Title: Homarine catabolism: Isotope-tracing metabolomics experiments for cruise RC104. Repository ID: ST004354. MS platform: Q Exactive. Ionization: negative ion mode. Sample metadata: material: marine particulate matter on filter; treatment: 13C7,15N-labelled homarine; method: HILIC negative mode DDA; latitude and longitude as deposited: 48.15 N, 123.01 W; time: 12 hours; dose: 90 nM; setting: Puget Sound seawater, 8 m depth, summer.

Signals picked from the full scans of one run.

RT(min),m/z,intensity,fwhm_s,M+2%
24.42,83.032,8.4e4,6,-
24.43,258.909,1.1e5,18,-
24.43,178.025,1.1e5,11,-
24.43,186.051,8.9e4,9,-
24.45,303.903,1.1e5,17,-
24.45,80.013,9.1e4,19,-
24.45,210.051,7.8e4,13,-
24.47,220.084,7.7e4,6,-
24.47,117.045,7.5e4,15,-
24.48,574.820,1.0e5,6,-
24.48,235.083,7.8e4,8,-
24.48,133.059,7.7e4,9,-
24.50,149.054,1.1e5,37,-
24.50,157.061,1.1e5,20,-
24.50,411.884,1.0e5,12,-
24.50,192.077,8.5e4,15,-
24.50,100.022,8.0e4,9,-
24.52,122.043,1.1e5,19,-
24.52,148.014,1.1e5,24,-
24.52,174.041,1.1e5,10,-
24.52,184.072,1.1e5,22,-
24.52,206.068,1.0e5,14,-
24.52,143.035,1.0e5,8,-
24.52,198.051,9.8e4,29,-
24.52,630.833,8.9e4,18,-
24.52,126.066,8.7e4,13,-
24.52,107.011,8.0e4,34,-
24.52,121.028,7.9e4,5,-
24.52,245.934,7.9e4,7,-
24.53,124.003,1.1e5,30,-
24.53,219.052,1.1e5,15,-
24.53,216.089,1.1e5,19,-
24.53,219.088,9.4e4,13,-
24.55,486.854,1.0e5,28,-
24.55,114.038,8.1e4,7,-
24.55,92.049,7.9e4,7,-
24.56,157.025,9.4e4,6,-
24.56,97.011,8.9e4,11,-
24.56,98.043,7.8e4,7,-
24.57,886.725,9.4e4,24,-
24.57,800.769,9.1e4,3,-
24.57,833.743,9.1e4,13,-
24.58,107.037,8.5e4,15,-
24.58,199.062,8.3e4,11,-
24.58,119.035,8.2e4,26,-
24.60,126.038,1.1e5,26,-
24.61,163.497,9.6e4,8,-
24.61,162.998,7.5e4,7,-
24.62,772.244,1.2e5,13,-
24.62,739.259,1.1e5,24,-
24.62,455.848,1.0e5,20,-
24.64,139.993,1.1e5,19,-
24.64,75.019,8.6e4,20,-
24.64,523.820,6.7e4,12,-
24.65,363.886,1.1e5,15,-
24.65,125.980,1.0e5,24,-
24.65,214.073,9.2e4,9,-
24.65,203.986,8.9e4,15,-
24.67,112.022,1.1e5,8,-
24.67,103.002,1.1e5,21,-
24.67,160.062,8.3e4,5,-
24.67,61.016,7.4e4,7,-
24.69,124.982,1.2e5,8,-
24.69,141.000,1.1e5,44,-
24.72,96.044,1.1e5,11,-
24.72,172.062,1.1e5,16,-
24.72,403.879,9.5e4,3,-
24.72,630.833,9.0e4,6,-
24.72,504.860,7.8e4,6,-
24.72,311.906,7.4e4,7,-
24.74,151.957,1.1e5,16,-
24.74,274.926,9.7e4,8,-
24.74,188.046,9.5e4,4,-
24.75,197.067,1.1e5,14,-
24.75,231.942,9.6e4,9,-
24.75,120.027,8.7e4,9,-
24.75,174.030,6.2e4,4,-
24.76,261.918,9.3e4,9,-
24.78,109.985,1.0e5,8,-
24.78,633.294,9.9e4,7,-
24.78,449.861,9.5e4,9,-
24.78,609.788,9.3e4,6,-
24.78,726.748,8.9e4,6,-
24.78,305.920,7.9e4,9,-
24.78,162.921,7.8e4,27,-
24.80,673.766,1.1e5,10,-
24.80,124.003,7.9e4,12,-
24.80,216.089,6.7e4,5,-
24.80,87.027,6.4e4,7,-
24.81,168.972,8.7e4,6,-
24.84,416.900,9.1e4,15,-
24.84,108.038,7.8e4,6,-
24.84,82.974,5.6e4,7,-
24.87,640.780,1.1e5,9,-
24.90,147.019,7.6e4,9,-
24.93,215.009,7.6e4,5,-
